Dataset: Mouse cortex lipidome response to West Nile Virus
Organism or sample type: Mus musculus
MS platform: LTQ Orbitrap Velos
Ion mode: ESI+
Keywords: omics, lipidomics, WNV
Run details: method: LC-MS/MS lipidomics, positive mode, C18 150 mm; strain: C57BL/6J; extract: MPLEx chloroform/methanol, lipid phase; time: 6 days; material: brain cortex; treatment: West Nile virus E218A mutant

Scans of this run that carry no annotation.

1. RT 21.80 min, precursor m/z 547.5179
strong (>30%): 488.2542
medium (5-30%): 280.2550 461.3041 487.2637 529.4249 530.4184
weak (<5%): 340.3761 341.3111 489.3629 502.4212

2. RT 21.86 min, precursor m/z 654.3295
strong (>30%): 598.2793 637.2444
medium (5-30%): 369.2896 513.4286 581.4006
weak (<5%): 360.1622 542.3873 556.4271 567.3544 640.5201

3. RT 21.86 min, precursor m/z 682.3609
strong (>30%): 581.2420 637.3044
medium (5-30%): 525.1800 582.2463 638.3086
weak (<5%): 393.0854 526.1836

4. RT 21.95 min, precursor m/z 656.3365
strong (>30%): 639.3132
medium (5-30%): 341.2140 515.6230 611.7762 638.4366
weak (<5%): 278.2162 425.3232 621.2261 640.2819

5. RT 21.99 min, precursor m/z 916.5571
strong (>30%): 581.2418 637.3043
medium (5-30%): 393.0851 525.1808
weak (<5%): 184.0720 337.0222 469.1097 526.1689

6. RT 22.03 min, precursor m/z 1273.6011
strong (>30%): 581.3113 637.3046
medium (5-30%): 525.1306
weak (<5%): 469.2475 638.5304

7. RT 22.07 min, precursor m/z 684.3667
strong (>30%): 582.2453 583.2491
medium (5-30%): 525.1574 526.1750 527.1854 581.2209 639.3099
weak (<5%): 359.0353 364.8670 641.8713

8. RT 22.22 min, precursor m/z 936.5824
strong (>30%): 732.3893 874.5529 881.4574 936.5850
medium (5-30%): 300.3137 385.3204 523.6012 683.6324 892.0889 921.0660

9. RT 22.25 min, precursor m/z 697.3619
strong (>30%): 577.5826 599.5137
medium (5-30%): 241.2016 285.1338 641.2900

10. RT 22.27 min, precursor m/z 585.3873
strong (>30%): 396.0938 528.1870 529.1902
medium (5-30%): 339.0276 340.0300 341.0343 395.0918 397.0954 472.1258 473.1277

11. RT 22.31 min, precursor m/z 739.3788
strong (>30%): 481.9471 617.5408 640.6910
medium (5-30%): 341.3950 364.2133 398.2888 609.2183 659.6349 708.9619 722.5802

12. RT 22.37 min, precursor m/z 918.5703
strong (>30%): 184.0732 525.1694 581.2411 582.2465 583.2488 639.3099
medium (5-30%): 341.3037 526.1884 527.1866 638.3062

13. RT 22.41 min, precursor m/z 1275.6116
strong (>30%): 581.2808 582.2512 637.3370 638.3677 639.3586
medium (5-30%): 469.3278 525.2922 583.2715
weak (<5%): 395.0786 526.2322

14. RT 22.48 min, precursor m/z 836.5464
strong (>30%): 651.5944
medium (5-30%): 738.6912 749.2780 777.4792 778.4458 818.5332
weak (<5%): 416.3570 552.2786 570.3267 713.4933

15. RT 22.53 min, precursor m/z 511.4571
strong (>30%): 230.0814 493.4886
medium (5-30%): 323.2115 435.3956 450.3748 467.2898 475.0867 479.7404 494.4099
weak (<5%): 282.1969

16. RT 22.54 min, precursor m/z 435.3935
strong (>30%): 154.0141 171.0526 418.3441
weak (<5%): 109.0735 400.3518 417.3534

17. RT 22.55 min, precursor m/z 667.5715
strong (>30%): 383.2252 384.1713 466.2188 507.4634 544.3937 547.5495 569.4840 592.4805 606.3379 624.6344

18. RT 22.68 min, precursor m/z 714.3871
strong (>30%): 369.1824 557.2064 613.2690 669.3315
medium (5-30%): 313.1200
weak (<5%): 181.0260 184.0732 245.0936 283.1094 283.2631

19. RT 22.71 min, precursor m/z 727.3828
strong (>30%): 184.0730 369.1818 613.2687 669.3306
medium (5-30%): 117.0907 133.0856 219.1746 313.1192 557.2029 727.3834

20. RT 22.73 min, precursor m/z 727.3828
strong (>30%): 628.6206 669.4242 708.5883 727.3843
medium (5-30%): 387.1801 585.4996 667.4106 671.5140 709.5980 717.7014

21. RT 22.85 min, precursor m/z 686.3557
strong (>30%): 511.4373 583.6280 588.4686 597.6397 599.5690 643.4745 654.3682 661.6076 668.6475 669.4058

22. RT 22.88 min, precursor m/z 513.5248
strong (>30%): 256.2256 257.2149 258.2211
weak (<5%): 513.5197

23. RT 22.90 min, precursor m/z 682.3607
strong (>30%): 397.9932 440.7351 541.4254 549.4634 557.4283 602.4980 636.8120 664.5382
medium (5-30%): 623.3423 663.6790

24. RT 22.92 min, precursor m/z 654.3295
strong (>30%): 340.2224 388.2036 437.5144 535.0275 580.1961 595.1833 596.2249 597.2831 598.4283 636.3995

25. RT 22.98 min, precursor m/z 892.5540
strong (>30%): 184.0731 256.2629 257.2666 581.2411 636.2924 637.2990
medium (5-30%): 258.2694 525.1795 709.4661 833.4558

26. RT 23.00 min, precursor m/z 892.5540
strong (>30%): 637.3188
medium (5-30%): 636.4628 833.4325 856.4314 874.4784
weak (<5%): 256.2454 581.2537 707.5724 751.5543 875.5402

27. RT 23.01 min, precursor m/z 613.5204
strong (>30%): 170.1539 313.1199 339.3004 367.3319 369.1822 557.2064
medium (5-30%): 181.0260 198.1851 283.1094 501.1433

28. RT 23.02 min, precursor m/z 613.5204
strong (>30%): 557.2141
medium (5-30%): 369.1578 558.2077
weak (<5%): 313.0628

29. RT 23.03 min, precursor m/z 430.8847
strong (>30%): 98.9843 311.2946
medium (5-30%): 208.9530 210.9501 312.2976

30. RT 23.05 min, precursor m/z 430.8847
strong (>30%): 311.2510 312.3008
medium (5-30%): 413.2647
weak (<5%): 208.7898 318.9646 320.9754 342.9976 379.3092 396.4627 414.3950
